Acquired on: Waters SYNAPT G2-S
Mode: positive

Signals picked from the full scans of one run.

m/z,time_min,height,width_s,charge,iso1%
156.043,3.82,3.4e2,28,-,-
199.181,3.88,1.4e3,16,-,-
405.117,3.88,1.3e3,25,-,-
263.090,3.88,1.0e3,23,-,-
191.143,3.88,9.5e2,36,-,-
192.925,3.88,6.3e2,32,-,-
287.917,3.88,5.5e2,48,-,-
277.141,3.88,4.8e2,23,-,-
423.127,3.94,1.5e3,28,-,-
154.967,3.94,9.7e2,52,-,-
110.976,3.94,4.7e2,80,-,-
351.142,4.01,1.5e3,36,-,-
303.171,4.01,8.3e2,23,-,-
144.993,4.07,9.1e2,129,-,-
145.106,4.07,7.8e2,49,-,-
523.253,4.07,7.4e2,36,-,-
179.065,4.07,6.9e2,28,-,-
289.105,4.07,4.7e2,40,-,-
281.070,4.07,4.6e2,23,-,-
135.994,4.07,3.9e2,45,-,-
473.199,4.15,1.4e3,28,-,-
467.153,4.15,1.1e3,36,-,-
465.137,4.15,8.3e2,35,-,-
193.132,4.15,3.9e2,45,-,-
124.966,4.15,3.0e2,35,-,-
227.127,4.21,1.7e3,28,-,-
133.102,4.29,1.7e3,15,-,-
189.128,4.29,1.7e3,28,-,-
171.118,4.29,1.4e3,28,-,-
175.113,4.29,1.3e3,32,-,-
115.040,4.29,1.2e3,40,-,-
173.097,4.29,1.2e3,20,-,-
309.132,4.29,1.2e3,24,-,-
115.055,4.29,1.0e3,32,-,-
117.071,4.29,1.0e3,15,-,-
207.139,4.29,9.5e2,28,-,-
113.941,4.29,9.0e2,68,-,-
145.065,4.29,8.7e2,24,-,-
217.123,4.29,8.4e2,45,-,-
219.102,4.29,6.0e2,32,-,-
